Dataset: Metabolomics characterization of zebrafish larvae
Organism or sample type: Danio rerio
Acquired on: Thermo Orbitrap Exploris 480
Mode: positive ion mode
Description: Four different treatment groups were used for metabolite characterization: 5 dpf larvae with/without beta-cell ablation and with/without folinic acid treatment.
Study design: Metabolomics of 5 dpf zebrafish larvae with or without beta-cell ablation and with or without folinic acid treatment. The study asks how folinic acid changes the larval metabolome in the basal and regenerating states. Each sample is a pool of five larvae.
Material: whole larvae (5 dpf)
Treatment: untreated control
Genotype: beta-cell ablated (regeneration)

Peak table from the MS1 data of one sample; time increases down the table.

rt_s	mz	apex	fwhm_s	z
364	786.505	8.1e4	13	1
365	731.606	1.1e5	18	1
365	766.574	3.1e5	35	-
365	701.576	8.5e4	23	-
365	844.526	7.7e4	13	-
367	828.551	5.8e5	22	-
367	276.126	5.0e5	8	1
367	284.122	2.9e5	18	-
367	260.186	2.1e5	27	-
367	245.095	8.3e4	16	-
367	202.072	1.9e5	18	-
369	274.201	1.4e5	10	-
369	246.096	9.7e4	10	-
369	225.118	9.5e4	13	-
369	294.155	7.1e4	33	-
370	142.086	8.5e4	5	-
370	346.132	6.9e4	20	-
370	178.053	3.4e5	18	-
370	141.999	2.5e5	8	-
370	166.086	2.2e5	11	-
370	326.378	1.7e5	5	-
370	160.097	1.3e5	3	-
370	541.264	9.4e4	5	-
370	526.153	9.3e4	5	-
370	178.123	6.7e4	33	-
370	361.140	6.6e4	3	-
371	490.286	1.8e5	5	1
371	534.312	1.2e5	4	-
371	133.072	1.2e5	13	-
371	225.085	8.7e4	3	-
371	407.189	8.5e4	4	-
371	169.067	7.9e4	5	-
371	578.338	7.7e4	3	-
372	402.234	6.9e5	4	1
372	244.201	5.6e5	7	-
372	184.097	4.3e5	3	-
372	228.138	4.2e5	3	-
372	446.260	3.8e5	4	1
372	212.135	3.3e5	3	-
372	360.363	2.6e5	6	1
372	363.163	2.0e5	4	-
372	160.043	1.5e5	13	-
372	232.149	1.4e5	3	-
372	251.124	1.2e5	3	-
372	243.198	1.1e5	6	-
372	194.124	1.0e5	3	-
372	90.055	9.9e4	6	-
372	215.062	9.8e4	6	-
372	335.111	9.6e4	3	-
372	366.133	8.8e4	3	-
372	385.207	7.0e4	3	-
372	226.128	4.2e5	3	-
372	289.158	3.8e5	5	1
372	298.097	2.4e5	27	-
372	447.151	2.4e5	7	1
372	342.212	2.2e5	4	-
372	262.111	2.2e5	5	-
372	298.186	2.2e5	3	-
372	392.128	1.9e5	4	-
372	254.160	1.8e5	4	-
372	302.305	1.7e5	10	1
372	341.181	1.6e5	5	-
372	328.197	1.5e5	4	-
372	284.171	1.4e5	4	-
372	646.416	1.3e5	6	1
372	286.140	1.2e5	4	-
372	221.115	1.2e5	3	-
372	416.152	1.1e5	5	-
372	238.049	1.0e5	3	-
372	127.033	9.9e4	6	-
372	239.070	9.7e4	3	-
372	355.207	8.6e4	4	-
372	362.207	8.6e4	5	-
372	360.105	6.9e4	3	-
372	258.054	6.9e4	4	-
372	330.166	6.7e4	6	-
372	278.106	6.6e4	9	-
373	405.177	4.5e5	4	1
373	330.060	3.8e5	5	1
373	344.075	2.4e5	5	-
373	240.144	1.3e5	3	-
373	328.133	1.3e5	3	-
373	289.139	1.2e5	4	-
373	364.099	1.2e5	4	-
373	258.169	1.1e5	11	-
373	370.087	8.9e4	3	-
373	235.118	8.7e4	3	-
373	88.022	8.7e4	14	-
373	163.097	7.5e4	3	-
373	266.105	7.1e4	16	-
373	335.101	6.8e4	4	-
373	189.087	6.5e4	3	-
374	156.077	4.1e5	5	-
374	187.057	3.5e5	4	-
374	262.038	3.4e5	4	-
374	216.044	2.7e5	4	-
374	182.102	2.4e5	4	-
374	330.130	1.8e5	5	-
374	172.072	1.8e5	11	-
374	154.043	1.6e5	5	-
